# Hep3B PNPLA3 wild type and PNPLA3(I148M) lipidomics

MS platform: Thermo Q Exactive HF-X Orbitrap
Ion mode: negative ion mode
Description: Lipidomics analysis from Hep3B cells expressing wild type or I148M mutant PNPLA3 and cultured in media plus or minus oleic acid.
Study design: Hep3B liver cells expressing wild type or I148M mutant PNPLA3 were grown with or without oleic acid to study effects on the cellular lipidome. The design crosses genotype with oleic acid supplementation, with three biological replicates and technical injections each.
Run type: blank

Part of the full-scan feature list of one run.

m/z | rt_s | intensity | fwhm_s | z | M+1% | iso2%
624.868 | 510 | 2.3e4 | 17 | - | - | -
491.410 | 510 | 2.2e4 | 15 | - | - | -
1291.074 | 510 | 2.2e4 | 20 | - | - | -
493.426 | 511 | 2.0e4 | 7 | - | - | -
691.036 | 512 | 2.4e4 | 12 | - | - | -
790.145 | 513 | 3.2e4 | 10 | 1 | 67 | -
743.140 | 513 | 3.1e4 | 11 | - | - | -
789.145 | 514 | 3.6e4 | 6 | - | - | -
744.141 | 515 | 2.7e4 | 7 | - | - | -
934.149 | 515 | 2.1e4 | 6 | - | - | -
265.148 | 518 | 2.7e4 | 32 | - | - | -
893.156 | 518 | 4.3e4 | 7 | 1 | 83 | 87
759.023 | 518 | 3.8e4 | 31 | - | - | -
902.964 | 518 | 2.1e4 | 12 | - | - | -
239.092 | 518 | 2.0e4 | 45 | - | - | -
521.083 | 519 | 4.4e4 | 7 | 1 | 41 | -
301.100 | 519 | 2.8e4 | 75 | - | - | -
467.411 | 519 | 2.5e4 | 20 | - | - | -
727.108 | 519 | 2.4e4 | 5 | - | - | -
791.049 | 519 | 2.2e4 | 10 | - | - | -
931.150 | 521 | 5.6e4 | 9 | 1 | 70 | 81
817.158 | 521 | 3.8e4 | 8 | - | - | -
775.048 | 521 | 3.4e4 | 59 | - | - | -
692.559 | 521 | 2.4e4 | 23 | - | - | -
400.909 | 521 | 2.2e4 | 17 | - | - | -
369.338 | 522 | 6.7e4 | 123 | - | - | -
994.193 | 522 | 6.1e4 | 12 | 1 | 77 | -
262.976 | 522 | 3.3e4 | 24 | - | - | -
285.207 | 522 | 2.6e4 | 8 | - | - | -
492.991 | 522 | 2.3e4 | 4 | - | - | -
484.445 | 523 | 4.0e4 | 9 | - | - | -
757.024 | 523 | 3.9e4 | 18 | - | - | -
761.021 | 523 | 3.8e4 | 19 | - | - | -
1009.091 | 523 | 3.5e4 | 20 | - | - | -
1008.092 | 523 | 2.9e4 | 11 | - | - | -
805.014 | 523 | 2.8e4 | 45 | - | - | -
657.075 | 523 | 2.5e4 | 26 | - | - | -
248.980 | 523 | 2.3e4 | 17 | - | - | -
495.443 | 523 | 2.2e4 | 14 | - | - | -
693.553 | 523 | 2.2e4 | 9 | - | - | -
989.210 | 524 | 6.4e4 | 7 | 1 | 81 | -
719.578 | 524 | 4.2e4 | 26 | - | - | -
285.065 | 524 | 3.2e4 | 6 | - | - | -
1007.091 | 524 | 2.5e4 | 5 | - | - | -
298.047 | 524 | 2.4e4 | 5 | - | - | -
840.974 | 524 | 2.3e4 | 29 | - | - | -
214.184 | 525 | 7.3e4 | 26 | - | - | -
818.160 | 525 | 3.4e4 | 13 | - | - | -
681.615 | 525 | 3.1e4 | 26 | - | - | -
977.134 | 525 | 3.0e4 | 4 | - | - | -
856.975 | 525 | 2.6e4 | 53 | - | - | -
283.086 | 525 | 2.5e4 | 8 | - | - | -
235.931 | 525 | 2.4e4 | 7 | - | - | -
395.353 | 525 | 2.3e4 | 10 | - | - | -
463.416 | 525 | 2.0e4 | 19 | - | - | -
274.977 | 526 | 3.6e4 | 15 | - | - | -
302.831 | 526 | 3.5e4 | 7 | - | - | -
624.869 | 526 | 3.0e4 | 18 | - | - | -
659.072 | 526 | 2.8e4 | 27 | - | - | -
827.007 | 526 | 2.1e4 | 20 | - | - | -
727.060 | 527 | 3.7e4 | 74 | - | - | -
725.062 | 527 | 3.7e4 | 89 | - | - | -
1010.148 | 528 | 2.3e4 | 11 | - | - | -
749.603 | 529 | 3.2e4 | 28 | - | - | -
212.999 | 529 | 2.2e4 | 60 | - | - | -
693.033 | 529 | 2.1e4 | 20 | - | - | -
807.012 | 530 | 3.6e4 | 43 | - | - | -
763.019 | 530 | 3.0e4 | 4 | - | - | -
525.489 | 530 | 2.2e4 | 19 | - | - | -
691.555 | 531 | 4.5e4 | 30 | - | - | -
861.593 | 535 | 3.2e4 | 49 | - | - | -
269.861 | 535 | 2.0e4 | 56 | - | - | -
816.565 | 536 | 5.9e4 | 20 | 1 | 41 | -
821.017 | 536 | 3.1e4 | 25 | - | - | -
842.969 | 536 | 2.3e4 | 12 | - | - | -
839.619 | 537 | 3.2e4 | 61 | 1 | 63 | -
213.911 | 537 | 2.2e4 | 53 | - | - | -
229.144 | 537 | 2.2e4 | 56 | - | - | -
721.148 | 538 | 7.1e4 | 8 | 1 | 67 | 34
720.150 | 538 | 6.2e4 | 8 | - | - | -
794.633 | 538 | 4.6e4 | 48 | - | - | -
214.188 | 538 | 4.5e4 | 9 | - | - | -
771.053 | 538 | 3.6e4 | 61 | - | - | -
902.965 | 538 | 3.0e4 | 65 | - | - | -
809.009 | 538 | 2.7e4 | 33 | - | - | -
843.156 | 538 | 2.6e4 | 7 | - | - | -
773.051 | 541 | 3.9e4 | 41 | - | - | -
359.071 | 547 | 2.0e4 | 45 | - | - | -
214.186 | 553 | 2.0e4 | 7 | - | - | -
737.093 | 555 | 3.0e4 | 71 | - | - | -
772.016 | 555 | 2.0e4 | 27 | - | - | -
811.583 | 557 | 3.0e4 | 48 | - | - | -
718.575 | 559 | 6.8e4 | 27 | 1 | 51 | -
693.099 | 559 | 2.1e4 | 45 | - | - | -
841.577 | 560 | 2.7e4 | 30 | 1 | 62 | -
744.594 | 561 | 2.5e4 | 40 | - | - | -
1305.090 | 561 | 2.0e4 | 15 | - | - | -
727.601 | 562 | 4.0e4 | 31 | - | - | -
691.555 | 562 | 3.3e4 | 41 | - | - | -
795.589 | 563 | 5.8e4 | 40 | 1 | 56 | -
